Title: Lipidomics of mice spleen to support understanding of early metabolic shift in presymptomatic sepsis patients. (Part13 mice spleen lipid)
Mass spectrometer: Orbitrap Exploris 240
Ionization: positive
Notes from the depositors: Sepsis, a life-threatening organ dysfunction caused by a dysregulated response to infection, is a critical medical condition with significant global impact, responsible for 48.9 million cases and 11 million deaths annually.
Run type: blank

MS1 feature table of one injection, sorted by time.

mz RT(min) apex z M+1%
659.514 16.79 5.4e4 - -
843.741 16.80 1.8e5 - -
760.546 16.80 5.8e4 - -
1072.294 16.80 5.6e4 - -
291.253 16.80 5.2e4 - -
1043.771 16.81 5.3e4 - -
859.715 16.82 1.1e5 1 48
955.707 16.82 8.4e4 - -
701.409 16.82 6.5e4 - -
1014.751 16.82 5.4e4 - -
549.918 16.82 5.3e4 - -
834.617 16.83 7.7e4 - -
372.244 16.83 6.5e4 - -
844.744 16.84 1.2e5 - -
799.591 16.84 6.4e4 - -
305.912 16.85 8.7e4 - -
794.582 16.85 7.4e4 - -
639.659 16.85 7.0e4 - -
659.481 16.85 6.5e4 - -
492.405 16.85 5.9e4 - -
864.800 16.86 1.9e5 1 48
817.609 16.86 1.4e5 - -
778.583 16.86 1.1e5 - -
788.679 16.86 1.0e5 - -
806.593 16.86 9.9e4 - -
419.316 16.86 9.6e4 - -
890.817 16.86 9.2e4 - -
684.610 16.86 9.1e4 - -
436.400 16.86 6.9e4 - -
867.633 16.86 6.5e4 - -
413.266 16.86 6.5e4 - -
623.804 16.86 6.4e4 - -
636.980 16.86 5.9e4 - -
441.361 16.86 5.8e4 - -
953.582 16.86 5.6e4 - -
541.450 16.86 5.2e4 - -
703.709 16.87 2.0e5 - -
203.086 16.87 1.7e5 - -
274.274 16.87 1.7e5 - -
1006.721 16.87 1.4e5 - -
386.378 16.87 1.3e5 - -
920.863 16.87 1.3e5 1 65
797.929 16.87 1.2e5 - -
1353.245 16.87 1.2e5 - -
956.210 16.87 1.1e5 - -
978.760 16.87 1.1e5 - -
391.284 16.87 1.1e5 - -
791.589 16.87 9.8e4 - -
746.562 16.87 9.8e4 - -
832.607 16.87 9.5e4 - -
321.263 16.87 9.5e4 - -
731.535 16.87 8.7e4 - -
350.254 16.87 8.3e4 - -
380.337 16.87 8.0e4 - -
800.716 16.87 7.6e4 1 71
985.730 16.87 7.6e4 - -
425.364 16.87 7.4e4 - -
983.714 16.87 7.2e4 - -
981.598 16.87 6.8e4 - -
768.708 16.87 6.5e4 - -
661.495 16.87 6.2e4 - -
624.236 16.87 6.1e4 - -
920.558 16.87 6.0e4 - -
614.410 16.87 5.9e4 - -
587.868 16.87 5.9e4 - -
808.593 16.87 5.6e4 - -
288.290 16.87 5.4e4 - -
488.396 16.87 4.8e4 - -
825.773 16.88 1.7e5 - -
717.725 16.88 1.5e5 1 70
394.353 16.88 1.3e5 - -
203.081 16.88 1.1e5 - -
1331.311 16.88 1.1e5 - -
498.451 16.88 9.8e4 - -
776.573 16.88 9.8e4 - -
832.505 16.88 9.5e4 - -
329.005 16.88 8.8e4 - -
732.616 16.88 8.2e4 - -
565.855 16.88 8.1e4 - -
666.687 16.88 7.9e4 - -
510.400 16.88 7.6e4 - -
488.301 16.88 7.5e4 - -
914.678 16.88 7.2e4 - -
414.868 16.88 6.6e4 - -
1048.803 16.88 6.5e4 - -
712.646 16.88 6.4e4 - -
257.197 16.88 6.3e4 - -
734.529 16.88 5.8e4 - -
469.296 16.88 5.8e4 - -
352.898 16.88 5.7e4 - -
579.362 16.88 5.6e4 - -
573.441 16.88 5.5e4 - -
603.454 16.88 5.4e4 - -
786.576 16.88 5.2e4 - -
263.082 16.88 4.7e4 - -
731.740 16.90 1.9e5 1 43
556.442 16.90 1.9e5 - -
514.395 16.90 1.5e5 - -
331.248 16.90 1.5e5 - -
470.368 16.90 1.4e5 - -
757.556 16.90 1.1e5 - -
403.353 16.90 1.0e5 - -
598.453 16.90 9.6e4 - -
643.150 16.90 9.5e4 - -
745.548 16.90 9.4e4 - -
612.374 16.90 9.0e4 - -
701.861 16.90 8.9e4 - -
762.561 16.90 8.6e4 - -
1361.359 16.90 8.5e4 - -
683.601 16.90 8.1e4 - -
755.553 16.90 7.6e4 - -
684.203 16.90 7.5e4 - -
554.427 16.90 7.2e4 - -
628.464 16.90 6.2e4 - -
616.463 16.91 1.7e5 - -
748.544 16.91 1.5e5 - -
1072.294 16.91 9.6e4 - -
777.574 16.91 9.0e4 - -
724.541 16.91 8.8e4 - -
847.619 16.91 8.1e4 - -
810.755 16.91 7.1e4 - -
363.311 16.91 6.1e4 - -
256.300 16.91 5.8e4 - -
236.168 16.92 5.8e4 - -
436.261 16.92 5.0e4 - -
212.143 16.93 5.4e4 - -
549.918 16.94 5.2e4 - -
609.881 16.95 4.9e4 - -
695.521 16.95 4.8e4 - -
760.228 16.96 6.4e4 - -
601.374 16.96 5.5e4 - -
578.437 16.96 5.3e4 - -
653.408 16.96 5.0e4 - -
873.730 16.97 2.2e5 1 51
906.845 16.97 9.7e4 1 55
899.744 16.97 7.9e4 - -
960.895 16.97 7.8e4 1 85
801.587 16.97 6.8e4 - -
569.434 16.97 6.3e4 - -
726.531 16.97 5.4e4 - -
934.879 16.98 2.0e5 1 60
883.773 16.98 1.8e5 1 61
904.831 16.98 1.6e5 1 59
762.561 16.98 9.3e4 - -
909.789 16.98 9.0e4 1 66
251.185 16.98 5.4e4 - -
745.456 16.98 5.3e4 - -
652.411 16.98 4.6e4 - -
875.318 16.99 5.7e4 - -
701.409 17.01 5.8e4 - -
604.790 17.01 5.8e4 - -
953.041 17.01 5.7e4 - -
878.645 17.02 6.5e4 - -
1043.773 17.02 5.7e4 - -
927.685 17.02 5.2e4 - -
485.388 17.02 4.6e4 - -
760.548 17.04 7.7e4 - -
933.693 17.04 6.1e4 3 98
809.593 17.04 5.3e4 - -
972.391 17.04 5.1e4 - -
690.268 17.04 5.0e4 - -
820.602 17.05 6.5e4 - -
875.986 17.05 6.5e4 - -
703.508 17.05 6.4e4 - -
615.455 17.05 5.9e4 - -
499.816 17.05 5.9e4 - -
895.333 17.05 5.6e4 - -
643.820 17.05 4.8e4 - -
700.520 17.06 5.5e4 - -
855.970 17.06 5.4e4 - -
819.597 17.06 5.1e4 - -
782.582 17.07 7.3e4 - -
758.222 17.07 6.5e4 - -
836.622 17.07 5.1e4 - -
872.776 17.07 5.1e4 - -
770.564 17.08 7.2e4 - -
830.610 17.08 6.8e4 - -
631.894 17.08 4.8e4 - -
469.295 17.08 4.6e4 - -
866.817 17.09 1.7e5 - -
923.882 17.09 5.8e4 - -
871.773 17.12 7.0e4 - -
815.595 17.12 6.8e4 - -
674.504 17.12 6.2e4 - -
827.604 17.12 6.0e4 - -
212.143 17.12 5.9e4 - -
775.689 17.12 4.7e4 - -
848.629 17.13 5.6e4 1 76
818.592 17.13 5.4e4 - -
559.424 17.13 4.6e4 - -
414.231 17.14 4.7e4 - -
753.563 17.15 6.2e4 - -
205.086 17.15 4.6e4 - -
607.960 17.16 5.7e4 - -
335.125 17.16 4.9e4 - -
491.309 17.17 7.2e4 - -
803.590 17.17 7.0e4 - -
604.456 17.17 6.5e4 - -
841.616 17.17 6.2e4 - -
956.708 17.17 6.2e4 - -
614.409 17.17 4.9e4 - -
744.548 17.17 4.7e4 - -
403.353 17.17 4.7e4 - -
1071.792 17.18 5.6e4 - -
801.587 17.18 4.8e4 - -
772.569 17.19 6.3e4 - -
663.166 17.19 5.1e4 - -
236.168 17.19 4.8e4 - -
834.615 17.21 7.6e4 - -
906.848 17.22 1.1e5 1 69
469.296 17.22 6.7e4 - -
1043.774 17.22 6.3e4 - -
557.348 17.22 6.0e4 - -
932.864 17.22 5.2e4 - -
818.100 17.22 4.6e4 - -
901.763 17.24 1.5e5 1 56
922.881 17.24 1.3e5 1 70
624.138 17.24 6.5e4 - -
779.580 17.24 5.8e4 - -
911.805 17.24 5.7e4 - -
1076.763 17.24 5.1e4 - -
962.910 17.25 7.0e4 - -
835.618 17.25 6.7e4 - -
894.661 17.26 9.4e4 - -
251.185 17.26 5.3e4 - -
617.384 17.28 4.8e4 - -
786.912 17.29 5.7e4 - -
595.371 17.29 5.3e4 - -
794.582 17.30 8.6e4 - -
818.274 17.30 8.1e4 - -
615.454 17.30 6.2e4 - -
535.335 17.30 6.1e4 - -
765.227 17.30 5.6e4 - -
1014.751 17.30 5.3e4 - -
862.625 17.30 5.3e4 - -
855.971 17.30 5.2e4 - -
485.388 17.30 5.1e4 - -
775.564 17.30 5.0e4 - -
573.441 17.30 5.0e4 - -
848.627 17.31 6.6e4 - -
914.679 17.31 6.5e4 - -
796.742 17.31 6.2e4 - -
819.596 17.31 6.0e4 - -
585.443 17.31 5.8e4 - -
780.571 17.31 5.5e4 - -
1159.854 17.31 5.0e4 - -
1068.647 17.31 4.9e4 - -
894.847 17.32 1.4e5 1 54
899.804 17.32 6.4e4 1 71
767.066 17.32 6.4e4 - -
789.080 17.32 6.2e4 - -
593.442 17.32 6.0e4 - -
578.939 17.32 4.6e4 - -
718.530 17.33 6.1e4 - -
837.622 17.35 6.4e4 - -
951.913 17.35 5.4e4 - -
757.557 17.36 6.9e4 - -
414.868 17.36 5.8e4 - -
818.595 17.37 8.0e4 - -
914.346 17.37 6.1e4 - -
653.408 17.37 6.1e4 - -
488.301 17.37 5.6e4 - -
760.057 17.37 5.4e4 - -
735.873 17.37 5.4e4 - -
675.508 17.37 5.2e4 - -
803.589 17.38 7.5e4 - -
710.520 17.38 6.0e4 - -
604.790 17.38 5.3e4 - -
784.573 17.38 5.1e4 - -
726.534 17.39 6.7e4 - -
584.438 17.39 6.6e4 - -
876.640 17.39 6.2e4 - -
447.904 17.39 5.4e4 - -
832.608 17.40 7.6e4 - -
847.618 17.40 5.6e4 - -
614.409 17.42 6.5e4 - -
601.374 17.42 5.6e4 - -
436.261 17.42 5.2e4 - -
806.594 17.42 5.1e4 - -
673.494 17.42 5.0e4 - -
796.744 17.42 5.0e4 - -
516.374 17.42 4.9e4 - -
933.694 17.43 7.9e4 - -
719.536 17.43 5.5e4 - -
788.579 17.44 1.0e5 - -
965.714 17.44 5.3e4 - -
818.275 17.44 5.2e4 - -
601.472 17.44 5.2e4 - -
614.448 17.44 4.8e4 - -
488.396 17.44 4.8e4 - -
825.772 17.44 4.6e4 - -
913.820 17.46 2.0e5 1 53
929.793 17.46 8.0e4 - -
220.039 17.46 5.8e4 - -
854.624 17.46 5.7e4 - -
964.927 17.47 2.3e5 1 66
950.911 17.47 1.1e5 1 57
800.716 17.47 5.8e4 - -
891.648 17.48 6.3e4 - -
631.393 17.48 6.1e4 - -
1071.791 17.48 6.0e4 - -
285.154 17.48 5.5e4 - -
578.437 17.48 5.4e4 - -
765.577 17.49 1.1e5 - -
775.565 17.49 6.2e4 - -
723.582 17.49 5.8e4 - -
245.129 17.49 5.0e4 - -
991.734 17.50 5.8e4 - -
852.800 17.50 5.2e4 - -
782.585 17.50 5.0e4 - -
527.402 17.50 5.0e4 - -
861.632 17.51 7.8e4 - -
934.879 17.51 5.5e4 - -
875.318 17.51 5.4e4 - -
499.816 17.51 5.4e4 - -
848.629 17.52 7.4e4 1 59
798.926 17.52 6.1e4 - -
726.533 17.52 6.1e4 - -
864.633 17.52 5.0e4 - -
1068.647 17.52 4.7e4 - -
791.590 17.53 7.6e4 - -
1043.772 17.53 7.1e4 - -
815.597 17.53 6.8e4 - -
927.836 17.53 6.1e4 - -
551.345 17.53 5.6e4 - -
701.408 17.53 5.5e4 - -
529.414 17.53 4.8e4 - -
1080.791 17.53 4.8e4 - -
795.584 17.53 4.8e4 - -
808.593 17.53 4.8e4 - -
825.604 17.53 4.6e4 - -
571.429 17.54 5.3e4 - -
579.361 17.54 4.6e4 - -
820.602 17.55 6.8e4 - -
922.880 17.57 1.6e5 1 63
436.261 17.57 5.8e4 - -
549.918 17.57 5.2e4 - -
767.563 17.58 1.0e5 - -
978.943 17.58 1.0e5 1 72
604.456 17.58 8.2e4 - -
718.531 17.58 7.7e4 - -
797.584 17.58 6.7e4 - -
653.407 17.58 6.4e4 - -
895.334 17.58 6.4e4 - -
573.359 17.58 6.2e4 - -
477.302 17.58 5.4e4 - -
585.477 17.58 4.9e4 - -
764.894 17.58 4.9e4 - -
963.703 17.58 4.7e4 - -
603.452 17.58 4.7e4 - -
587.868 17.59 6.6e4 - -
934.028 17.59 6.3e4 - -
675.508 17.59 6.3e4 - -
972.388 17.60 6.5e4 - -
914.347 17.60 6.2e4 - -
830.610 17.61 9.8e4 - -
817.943 17.61 9.3e4 - -
780.572 17.61 6.9e4 - -
760.227 17.61 6.0e4 - -
298.347 17.61 5.0e4 - -
760.549 17.62 8.5e4 - -
779.574 17.62 6.9e4 - -
534.283 17.62 5.3e4 - -
585.443 17.62 4.8e4 - -
732.446 17.62 4.7e4 - -
731.035 17.62 4.7e4 - -
927.689 17.63 8.3e4 - -
836.622 17.63 7.4e4 - -
300.202 17.63 5.5e4 - -
880.833 17.63 5.1e4 - -
350.254 17.63 4.7e4 - -
569.433 17.64 5.6e4 - -
745.456 17.64 4.9e4 - -
891.647 17.64 4.6e4 - -
413.266 17.65 5.6e4 - -
847.618 17.66 7.4e4 - -
346.880 17.66 4.9e4 - -
875.651 17.68 8.0e4 - -
1014.752 17.68 6.7e4 - -
469.296 17.68 6.4e4 - -
492.884 17.68 5.2e4 - -
1041.634 17.68 4.9e4 - -
936.895 17.69 1.6e5 1 77
941.851 17.69 1.2e5 1 55
714.528 17.69 5.4e4 - -
691.506 17.69 4.7e4 - -
992.958 17.70 1.4e5 1 69
791.588 17.70 5.5e4 - -
732.447 17.70 5.1e4 - -
728.535 17.70 4.8e4 - -
529.332 17.70 4.7e4 - -
753.561 17.71 9.5e4 - -
782.582 17.71 7.6e4 - -
762.560 17.71 7.3e4 - -
796.583 17.71 7.1e4 - -
480.426 17.71 6.6e4 - -
933.693 17.71 5.9e4 - -
1008.731 17.71 5.2e4 - -
835.617 17.71 5.2e4 - -
1101.315 17.72 6.8e4 - -
